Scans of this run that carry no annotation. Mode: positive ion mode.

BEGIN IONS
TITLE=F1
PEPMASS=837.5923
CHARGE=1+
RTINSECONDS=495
81.0705 1
121.1011 1
837.5866 100
END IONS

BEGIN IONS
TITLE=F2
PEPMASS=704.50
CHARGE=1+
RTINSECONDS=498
419.2251 4
420.2272 1
704.5005 100
END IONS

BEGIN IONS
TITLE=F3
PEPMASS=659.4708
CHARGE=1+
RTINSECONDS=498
64.0184 2
375.2000 2
659.4712 100
END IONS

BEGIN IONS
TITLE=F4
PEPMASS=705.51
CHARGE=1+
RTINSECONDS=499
95.0862 1
101.0712 1
121.1014 1
419.2258 1
420.2296 1
705.5101 100
END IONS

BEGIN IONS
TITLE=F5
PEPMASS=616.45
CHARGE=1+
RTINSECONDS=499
331.1730 4
616.4486 100
END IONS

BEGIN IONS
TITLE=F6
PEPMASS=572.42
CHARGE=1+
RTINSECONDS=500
63.8743 3
287.1467 4
572.4221 100
END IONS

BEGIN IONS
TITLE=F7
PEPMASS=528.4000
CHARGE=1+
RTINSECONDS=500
63.9836 2
243.1207 3
528.3958 100
END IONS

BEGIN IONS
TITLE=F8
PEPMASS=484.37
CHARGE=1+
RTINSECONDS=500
63.9228 4
89.0602 1
199.0945 1
484.3695 100
END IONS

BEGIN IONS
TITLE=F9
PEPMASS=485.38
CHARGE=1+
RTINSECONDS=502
89.0602 1
485.3786 100
END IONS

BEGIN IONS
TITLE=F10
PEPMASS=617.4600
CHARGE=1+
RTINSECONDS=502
67.0548 1
81.0704 2
83.0859 1
93.0702 1
95.0859 1
107.0858 1
109.1014 1
121.1015 1
133.1012 1
335.2192 2
617.4582 100
END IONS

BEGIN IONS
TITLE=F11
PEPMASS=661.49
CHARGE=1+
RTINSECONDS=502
64.1179 3
81.0705 1
661.4844 100
END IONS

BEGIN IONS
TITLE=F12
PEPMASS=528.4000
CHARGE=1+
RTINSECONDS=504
89.0602 2
243.1199 3
528.3953 100
END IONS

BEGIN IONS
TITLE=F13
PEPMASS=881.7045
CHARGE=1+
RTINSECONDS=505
81.0702 1
95.0862 1
597.4344 4
881.6954 100
END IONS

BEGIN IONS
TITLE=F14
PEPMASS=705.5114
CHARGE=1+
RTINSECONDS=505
81.0704 1
89.0602 1
93.0706 1
95.0859 1
109.1015 1
123.1171 1
705.5106 100
END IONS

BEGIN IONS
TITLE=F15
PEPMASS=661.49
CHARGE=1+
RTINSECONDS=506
64.0175 5
95.0861 1
661.4861 100
END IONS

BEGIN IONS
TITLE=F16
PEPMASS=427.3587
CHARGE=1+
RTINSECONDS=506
57.0707 52
69.0706 78
71.0863 51
81.0705 82
83.0862 58
85.1017 24
93.0704 31
95.0861 100
97.1018 39
105.0703 32
107.0859 58
109.1017 79
119.0857 32
121.1014 46
123.1172 51
133.1012 45
135.1170 44
137.1321 25
145.1015 58
147.1170 97
149.1327 33
159.1170 58
161.1328 49
173.1327 32
199.1484 31
201.1639 25
241.1954 42
381.3524 71
END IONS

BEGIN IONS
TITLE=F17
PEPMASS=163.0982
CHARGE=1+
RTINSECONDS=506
54.0347 89
81.0455 76
95.0610 12
97.0767 4
107.0861 5
113.9642 8
120.0560 4
121.0644 9
121.0765 7
122.0718 100
123.0806 9
136.0873 39
140.0820 6
146.0717 4
163.0982 98
END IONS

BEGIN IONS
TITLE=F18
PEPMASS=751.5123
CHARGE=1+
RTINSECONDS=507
134.0340 4
147.0419 77
290.1492 100
291.1528 7
733.5037 11
751.5153 47
END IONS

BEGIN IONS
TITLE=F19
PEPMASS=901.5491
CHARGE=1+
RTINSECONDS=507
69.0707 5
499.2138 22
500.2252 4
501.2324 14
517.2245 8
527.2091 16
529.2249 19
530.2286 5
545.2193 100
546.2227 18
555.2037 7
573.2141 30
574.2176 7
605.2386 8
END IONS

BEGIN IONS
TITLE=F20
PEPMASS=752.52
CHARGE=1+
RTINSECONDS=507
134.0342 5
147.0420 91
148.0451 7
290.1493 100
291.1527 23
733.5029 7
734.5063 7
752.5181 29
END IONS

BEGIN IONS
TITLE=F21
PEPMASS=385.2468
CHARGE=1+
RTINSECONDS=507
71.0862 4
102.0125 38
118.9735 6
160.9951 76
273.1203 100
274.1229 6
385.2449 29
END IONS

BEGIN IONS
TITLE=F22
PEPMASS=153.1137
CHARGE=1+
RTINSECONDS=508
56.0501 3
58.0659 4
59.0612 4
68.0502 8
69.0454 6
70.0658 18
71.0610 6
72.0452 3
72.0814 4
83.0609 6
84.0562 3
85.0766 20
95.0608 19
97.0764 6
109.0764 8
110.0717 24
111.0801 15
111.0919 26
112.0874 72
113.1078 3
122.0717 4
126.1026 5
135.0914 3
136.0870 34
153.1135 100
END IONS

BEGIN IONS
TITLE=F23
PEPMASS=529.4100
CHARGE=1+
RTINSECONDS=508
81.0705 1
89.0603 1
95.0860 1
107.0859 1
529.4071 100
END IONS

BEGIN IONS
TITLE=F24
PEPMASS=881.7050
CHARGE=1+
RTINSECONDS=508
81.0704 1
95.0859 1
597.4329 3
881.6963 100
END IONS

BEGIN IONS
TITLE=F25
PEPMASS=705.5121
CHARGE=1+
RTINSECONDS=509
57.0707 1
65.8824 1
81.0704 1
89.0599 1
95.0862 1
107.0859 1
109.1018 1
705.5109 100
END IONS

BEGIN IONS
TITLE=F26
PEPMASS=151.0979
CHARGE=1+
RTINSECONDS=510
56.0503 4
67.0297 5
68.0501 15
69.0453 15
70.0657 3
81.0453 4
82.0657 7
83.0609 11
84.0562 5
93.0452 4
95.0607 3
97.0764 5
107.0609 3
109.0651 3
109.0764 18
110.0716 51
111.0794 67
122.0713 5
123.0918 3
124.0870 18
134.0713 12
135.0916 4
151.0977 100
END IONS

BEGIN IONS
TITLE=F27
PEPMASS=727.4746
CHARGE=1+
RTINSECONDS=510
57.0708 5
71.0862 4
89.0602 15
289.1408 70
290.1451 5
311.2936 7
345.1669 11
625.4072 100
626.4117 17
643.4236 6
727.4647 7
END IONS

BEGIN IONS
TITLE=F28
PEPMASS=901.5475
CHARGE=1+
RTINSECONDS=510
69.0706 4
499.2127 24
500.2267 4
501.2293 15
517.2225 10
527.2075 15
529.2237 19
545.2184 100
546.2216 20
555.2054 6
573.2130 34
574.2165 7
605.2393 9
END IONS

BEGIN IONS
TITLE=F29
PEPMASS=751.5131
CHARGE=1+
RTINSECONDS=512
147.0418 81
290.1490 100
291.1531 7
733.5017 10
751.5158 52
END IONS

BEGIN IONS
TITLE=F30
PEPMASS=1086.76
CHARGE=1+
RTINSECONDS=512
1085.7555 85
1086.7583 100
END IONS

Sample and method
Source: Euphorbiaceae
MS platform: Q-Exactive Plus
Preparation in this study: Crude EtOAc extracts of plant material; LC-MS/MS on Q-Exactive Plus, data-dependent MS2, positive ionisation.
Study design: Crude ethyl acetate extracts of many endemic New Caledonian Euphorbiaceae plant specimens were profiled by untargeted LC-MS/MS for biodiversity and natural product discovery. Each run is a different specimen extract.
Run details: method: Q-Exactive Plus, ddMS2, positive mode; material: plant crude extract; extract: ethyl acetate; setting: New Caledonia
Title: New Caledonian Euphorbiaceae part2
Repository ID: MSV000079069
